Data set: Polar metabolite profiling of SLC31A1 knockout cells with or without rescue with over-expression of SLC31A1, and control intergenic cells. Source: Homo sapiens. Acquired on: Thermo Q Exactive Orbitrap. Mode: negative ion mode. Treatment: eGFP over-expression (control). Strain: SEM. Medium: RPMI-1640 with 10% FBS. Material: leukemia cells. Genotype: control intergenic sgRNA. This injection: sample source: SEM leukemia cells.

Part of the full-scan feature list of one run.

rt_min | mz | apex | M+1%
11.19 | 257.981 | 9.3e5 | -
11.19 | 157.012 | 8.7e5 | -
11.19 | 422.985 | 8.4e5 | -
11.19 | 134.988 | 3.8e5 | -
11.19 | 135.071 | 3.7e5 | -
11.19 | 232.925 | 3.5e5 | -
11.19 | 587.030 | 3.5e5 | -
11.19 | 423.249 | 3.5e5 | -
11.19 | 164.056 | 3.1e5 | -
11.19 | 238.007 | 3.0e5 | -
11.19 | 403.999 | 2.7e5 | -
11.21 | 423.000 | 1.7e6 | -
11.21 | 306.052 | 3.0e5 | -
11.21 | 289.115 | 2.7e5 | -
11.22 | 437.018 | 1.6e6 | 18
11.22 | 415.037 | 8.0e5 | 20
11.22 | 309.992 | 5.0e5 | -
11.22 | 795.051 | 2.9e5 | -
11.25 | 456.993 | 1.7e6 | 16
11.25 | 310.988 | 1.5e6 | -
11.25 | 426.031 | 1.3e6 | -
11.25 | 135.035 | 1.2e6 | -
11.25 | 96.977 | 1.1e6 | -
11.25 | 88.988 | 1.0e6 | -
11.25 | 279.053 | 9.4e5 | -
11.25 | 105.757 | 6.1e5 | -
11.25 | 127.004 | 5.7e5 | -
11.25 | 393.047 | 2.6e5 | -
11.26 | 351.038 | 2.6e6 | -
11.26 | 307.048 | 1.1e6 | -
11.27 | 135.034 | 8.1e5 | -
11.27 | 266.052 | 4.8e5 | -
11.27 | 394.043 | 4.7e5 | -
11.27 | 197.977 | 4.4e5 | -
11.27 | 742.067 | 3.5e5 | -
11.27 | 233.011 | 3.4e5 | -
11.27 | 480.983 | 3.0e5 | -
11.27 | 423.259 | 2.7e5 | -
11.29 | 228.996 | 1.2e6 | -
11.30 | 423.047 | 2.0e6 | -
11.30 | 172.955 | 1.5e6 | -
11.30 | 392.027 | 4.3e5 | -
11.30 | 134.988 | 3.8e5 | -
11.30 | 232.924 | 3.8e5 | -
11.30 | 422.793 | 3.4e5 | -
11.30 | 423.070 | 3.1e5 | -
11.30 | 407.008 | 2.9e5 | -
11.32 | 282.009 | 3.4e5 | -
11.33 | 136.892 | 3.4e5 | -
11.33 | 193.035 | 3.0e5 | -
11.33 | 135.072 | 3.0e5 | -
11.35 | 277.929 | 8.2e5 | -
11.35 | 350.042 | 7.5e5 | -
11.35 | 319.044 | 6.7e5 | -
11.35 | 122.025 | 6.4e5 | -
11.35 | 232.939 | 4.2e5 | -
11.35 | 130.051 | 3.3e5 | -
11.35 | 352.041 | 2.8e5 | -
11.38 | 76.970 | 2.4e6 | -
11.38 | 321.027 | 2.1e6 | -
11.38 | 459.001 | 7.2e5 | -
11.38 | 320.031 | 5.7e5 | -
11.38 | 308.945 | 3.5e5 | -
11.38 | 302.051 | 2.6e5 | -
11.38 | 102.056 | 2.6e5 | -
11.41 | 138.020 | 2.1e6 | -
11.41 | 285.073 | 1.3e6 | 17
11.41 | 204.944 | 5.0e5 | -
11.41 | 197.995 | 3.2e5 | -
11.41 | 259.022 | 3.1e5 | -
11.41 | 387.970 | 3.1e5 | -
11.42 | 244.939 | 1.6e6 | -
11.43 | 75.009 | 3.1e6 | -
11.43 | 132.030 | 1.3e6 | -
11.43 | 175.036 | 1.1e6 | -
11.43 | 135.036 | 6.5e5 | -
11.43 | 170.939 | 6.3e5 | -
11.43 | 274.935 | 5.1e5 | -
11.43 | 172.918 | 4.0e5 | -
11.43 | 107.024 | 3.0e5 | -
11.43 | 249.025 | 2.8e5 | -
11.43 | 148.994 | 2.7e5 | -
11.46 | 197.977 | 5.2e5 | -
11.46 | 403.009 | 4.3e5 | 22
11.46 | 184.985 | 4.0e5 | -
11.46 | 363.057 | 3.5e5 | -
11.46 | 572.977 | 3.2e5 | -
11.49 | 241.012 | 1.3e6 | 8
11.49 | 388.966 | 1.2e6 | 13
11.49 | 295.885 | 4.2e5 | -
11.49 | 245.971 | 3.8e5 | -
11.49 | 154.003 | 3.1e5 | -
11.49 | 791.940 | 3.0e5 | -
11.49 | 297.883 | 2.9e5 | -
11.51 | 154.947 | 5.5e5 | -
11.51 | 335.043 | 4.9e5 | 18
11.51 | 602.988 | 4.0e5 | -
11.54 | 239.004 | 8.6e5 | -
11.57 | 191.020 | 2.1e6 | -
11.57 | 402.011 | 6.7e5 | -
11.57 | 422.039 | 5.5e5 | -
11.57 | 200.950 | 5.4e5 | -
11.59 | 304.996 | 5.6e5 | 16
11.59 | 361.874 | 1.1e6 | -
11.59 | 391.933 | 7.4e5 | 21
11.59 | 304.945 | 6.7e5 | -
11.59 | 267.036 | 5.2e5 | 15
11.59 | 206.031 | 4.5e5 | -
11.59 | 334.022 | 4.5e5 | 21
11.61 | 262.025 | 3.6e5 | 20
11.62 | 263.022 | 1.4e6 | 12
11.62 | 453.033 | 9.5e5 | -
11.62 | 291.017 | 5.0e5 | -
11.62 | 319.012 | 3.3e5 | -
11.64 | 246.990 | 2.2e6 | 7
11.64 | 358.938 | 3.2e5 | -
11.65 | 245.994 | 6.3e5 | -
11.65 | 72.993 | 4.9e5 | -
11.65 | 156.923 | 4.9e5 | -
11.65 | 177.986 | 4.5e5 | -
11.65 | 303.917 | 4.1e5 | -
11.65 | 234.955 | 3.4e5 | -
11.65 | 280.961 | 3.2e5 | -
11.65 | 135.025 | 3.2e5 | -
11.65 | 378.928 | 2.9e5 | 10
11.67 | 300.950 | 1.9e6 | 10
11.67 | 178.982 | 1.4e6 | -
11.67 | 245.030 | 8.1e5 | 11
11.67 | 221.030 | 6.3e5 | -
11.67 | 221.976 | 3.2e5 | -
11.70 | 222.972 | 9.7e5 | -
11.70 | 261.966 | 6.3e5 | -
11.70 | 299.953 | 5.6e5 | -
11.70 | 273.025 | 2.8e5 | -
11.73 | 161.009 | 1.7e6 | -
11.73 | 195.906 | 1.4e6 | -
11.73 | 96.977 | 1.0e6 | -
11.73 | 265.056 | 5.7e5 | -
11.73 | 197.979 | 5.5e5 | -
11.73 | 316.981 | 4.6e5 | -
11.73 | 192.911 | 4.4e5 | -
11.73 | 197.996 | 4.3e5 | -
11.73 | 274.881 | 3.3e5 | -
11.73 | 418.977 | 3.1e5 | 10
11.73 | 235.046 | 3.1e5 | -
11.75 | 458.903 | 1.4e6 | 20
11.75 | 273.883 | 9.4e5 | 9
11.75 | 145.014 | 7.4e5 | -
11.75 | 350.861 | 6.0e5 | 24
11.75 | 205.035 | 4.8e5 | -
11.75 | 396.970 | 4.7e5 | -
11.75 | 309.046 | 4.6e5 | 18
11.75 | 340.999 | 4.5e5 | -
11.75 | 196.903 | 3.3e5 | -
11.78 | 76.970 | 2.6e6 | -
11.78 | 494.891 | 2.0e6 | 31
11.78 | 253.982 | 5.4e5 | -
11.78 | 170.009 | 5.1e5 | -
11.78 | 137.036 | 4.2e5 | -
11.78 | 258.921 | 3.3e5 | -
11.78 | 295.917 | 3.1e5 | -
11.78 | 343.031 | 3.0e5 | -
11.81 | 251.986 | 3.4e6 | -
11.81 | 219.014 | 3.2e6 | 7
11.81 | 201.004 | 3.0e6 | 9
11.81 | 329.964 | 1.9e6 | -
11.81 | 390.982 | 1.4e6 | 14
11.81 | 312.008 | 1.3e6 | -
11.81 | 790.938 | 1.1e6 | -
11.81 | 157.014 | 8.0e5 | -
11.81 | 408.938 | 7.8e5 | 17
11.81 | 190.982 | 6.1e5 | -
11.81 | 389.986 | 4.7e5 | -
11.81 | 113.024 | 3.7e5 | -
11.81 | 189.004 | 2.9e5 | -
11.81 | 394.992 | 2.8e5 | -
11.81 | 113.005 | 2.7e5 | -
11.81 | 138.988 | 2.7e5 | -
11.83 | 364.021 | 2.5e6 | -
11.83 | 359.975 | 2.0e6 | -
11.83 | 363.938 | 7.3e5 | 13
11.83 | 438.948 | 6.2e5 | 23
11.83 | 168.981 | 4.8e5 | -
11.83 | 153.990 | 3.6e5 | -
11.83 | 266.900 | 3.2e5 | -
11.83 | 200.986 | 3.0e5 | -
11.83 | 294.831 | 2.8e5 | -
11.85 | 393.948 | 4.0e5 | -
11.86 | 394.031 | 1.7e6 | -
11.86 | 186.934 | 1.3e6 | -
11.86 | 283.994 | 1.2e6 | -
11.86 | 293.032 | 1.1e6 | -
11.86 | 175.005 | 8.9e5 | -
11.86 | 321.027 | 7.5e5 | -
11.86 | 220.993 | 6.9e5 | -
11.86 | 85.030 | 6.3e5 | -
11.86 | 197.977 | 5.6e5 | -
11.86 | 142.944 | 3.8e5 | -
11.86 | 140.980 | 3.4e5 | -
11.86 | 340.982 | 3.3e5 | -
